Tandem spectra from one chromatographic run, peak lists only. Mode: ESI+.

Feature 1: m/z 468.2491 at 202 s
-----
111.044 : 16
155.070 : 22
173.080 : 27
217.108 : 100
235.118 : 16
261.134 : 26
323.169 : 18
389.180 : 14
433.204 : 69
434.213 : 16
-----

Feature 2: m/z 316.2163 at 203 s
-----
105.033 : 47
109.101 : 21
149.060 : 100
189.163 : 35
207.175 : 36
223.167 : 83
279.138 : 38
282.206 : 55
298.199 : 45
300.218 : 28
-----

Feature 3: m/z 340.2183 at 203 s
-----
163.074 : 24
191.143 : 19
247.169 : 51
249.183 : 68
265.180 : 27
266.175 : 23
267.195 : 100
268.195 : 17
324.216 : 38
338.191 : 66
-----

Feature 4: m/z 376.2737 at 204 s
-----
228.122 : 16
247.204 : 22
265.216 : 58
266.172 : 16
322.233 : 54
324.217 : 19
338.239 : 14
340.211 : 22
340.248 : 100
341.249 : 31
-----

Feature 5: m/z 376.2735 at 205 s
-----
179.069 : 15
247.204 : 30
265.176 : 14
265.214 : 81
266.216 : 23
295.245 : 23
322.237 : 32
340.247 : 100
341.250 : 30
358.260 : 24
-----

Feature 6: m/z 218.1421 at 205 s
-----
101.059 : 21
111.044 : 12
129.054 : 42
173.080 : 16
178.063 : 9
181.059 : 9
183.101 : 12
184.100 : 14
201.112 : 100
202.116 : 14
-----

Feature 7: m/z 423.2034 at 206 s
-----
223.094 : 100
224.096 : 17
225.108 : 11
231.201 : 10
275.097 : 10
280.126 : 9
283.122 : 10
297.167 : 9
325.684 : 10
380.163 : 10
-----

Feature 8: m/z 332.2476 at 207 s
-----
101.059 : 14
105.031 : 19
147.120 : 19
149.060 : 87
203.176 : 19
221.192 : 29
222.196 : 21
296.223 : 100
297.225 : 38
314.234 : 20
-----

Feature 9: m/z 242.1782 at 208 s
-----
99.045 : 4
109.100 : 3
121.103 : 4
151.112 : 3
169.125 : 4
185.089 : 3
195.074 : 4
201.107 : 11
205.192 : 5
242.175 : 100
-----

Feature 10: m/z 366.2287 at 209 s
-----
147.113 : 19
155.108 : 19
260.151 : 25
291.160 : 21
304.228 : 18
308.218 : 18
309.227 : 27
364.201 : 29
364.376 : 18
366.226 : 100
-----

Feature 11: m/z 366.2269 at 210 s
-----
135.077 : 14
189.108 : 10
195.090 : 13
243.097 : 15
310.234 : 10
328.241 : 11
346.202 : 12
348.212 : 30
364.208 : 20
366.222 : 100
-----

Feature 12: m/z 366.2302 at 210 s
-----
223.169 : 22
228.123 : 25
252.201 : 35
310.227 : 24
326.232 : 23
328.242 : 37
347.180 : 23
348.216 : 100
357.204 : 29
364.208 : 80
-----

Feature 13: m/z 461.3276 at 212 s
-----
118.086 : 42
280.225 : 24
307.172 : 24
308.221 : 100
309.226 : 29
326.231 : 58
327.236 : 22
349.174 : 22
425.306 : 21
443.312 : 27
-----

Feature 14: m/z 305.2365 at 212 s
-----
109.102 : 17
131.050 : 17
133.099 : 13
135.115 : 17
195.137 : 14
215.179 : 13
233.190 : 29
251.199 : 100
252.202 : 33
269.207 : 13
-----

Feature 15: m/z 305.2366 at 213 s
-----
95.086 : 9
109.102 : 14
147.119 : 10
205.195 : 11
215.180 : 22
231.175 : 10
233.191 : 36
251.200 : 100
252.206 : 26
269.210 : 14
-----

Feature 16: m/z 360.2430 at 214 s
-----
163.075 : 100
216.118 : 19
230.137 : 29
231.174 : 16
249.184 : 43
267.190 : 39
308.221 : 17
324.217 : 90
326.228 : 19
342.222 : 17
-----

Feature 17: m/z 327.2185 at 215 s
-----
105.068 : 7
135.117 : 7
159.119 : 7
215.177 : 24
233.190 : 37
251.198 : 12
254.178 : 11
308.221 : 16
325.197 : 12
327.214 : 100
-----

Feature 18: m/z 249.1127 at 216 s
-----
95.088 : 71
98.979 : 49
107.085 : 49
109.098 : 76
123.116 : 75
149.131 : 55
163.107 : 51
169.106 : 49
215.184 : 100
228.175 : 53
-----

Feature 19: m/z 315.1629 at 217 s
-----
105.033 : 25
107.049 : 57
133.064 : 53
139.111 : 27
149.058 : 100
187.150 : 42
205.159 : 32
223.169 : 32
241.177 : 25
298.199 : 22
-----

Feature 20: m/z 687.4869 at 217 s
-----
135.117 : 7
147.118 : 18
233.190 : 8
240.160 : 47
241.164 : 12
308.222 : 26
326.232 : 100
327.235 : 24
344.243 : 9
345.242 : 9
-----

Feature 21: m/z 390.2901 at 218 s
-----
261.222 : 16
277.213 : 16
279.233 : 66
280.236 : 18
308.260 : 16
336.252 : 92
337.257 : 18
352.247 : 25
354.262 : 100
355.264 : 23
-----

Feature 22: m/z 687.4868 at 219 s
-----
135.118 : 14
215.181 : 19
240.158 : 40
241.164 : 13
308.219 : 30
326.232 : 100
327.234 : 40
340.208 : 22
366.224 : 18
367.228 : 15
-----

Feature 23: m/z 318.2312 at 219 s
-----
109.101 : 33
189.162 : 78
207.173 : 100
225.185 : 95
226.190 : 28
243.197 : 74
244.197 : 34
282.205 : 98
283.208 : 34
300.217 : 70
-----

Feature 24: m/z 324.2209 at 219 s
-----
147.116 : 27
165.128 : 24
179.143 : 27
215.178 : 47
231.172 : 23
233.189 : 63
240.159 : 100
249.183 : 30
251.201 : 35
308.221 : 43
-----

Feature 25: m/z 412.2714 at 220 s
-----
142.080 : 7
201.062 : 7
207.059 : 7
224.121 : 8
286.162 : 7
359.256 : 8
384.709 : 8
409.238 : 9
410.248 : 59
412.266 : 100
-----

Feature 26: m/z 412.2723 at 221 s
-----
131.086 : 17
176.103 : 11
195.094 : 11
230.111 : 11
240.089 : 12
257.959 : 12
280.188 : 12
375.182 : 11
379.233 : 11
410.249 : 100
-----

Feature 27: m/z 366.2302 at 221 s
-----
195.098 : 3
219.180 : 1
262.139 : 2
263.146 : 1
291.195 : 1
346.199 : 2
348.212 : 6
349.216 : 3
364.209 : 10
366.225 : 100
-----

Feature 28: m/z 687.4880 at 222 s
-----
119.083 : 8
240.158 : 61
308.224 : 26
324.218 : 14
326.231 : 100
327.234 : 17
328.249 : 32
344.244 : 13
345.243 : 13
346.258 : 19
-----

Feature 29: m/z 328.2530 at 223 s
-----
119.085 : 21
135.116 : 20
217.194 : 36
233.189 : 47
235.205 : 32
240.158 : 42
251.200 : 59
308.218 : 22
310.239 : 100
326.229 : 23
-----

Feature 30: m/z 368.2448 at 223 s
-----
183.097 : 4
230.141 : 3
267.159 : 5
275.197 : 4
277.216 : 7
365.131 : 3
365.214 : 4
366.138 : 5
366.224 : 67
368.240 : 100
-----

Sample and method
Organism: Homo sapiens
Instrument: maXis
Material: skin swab
Study: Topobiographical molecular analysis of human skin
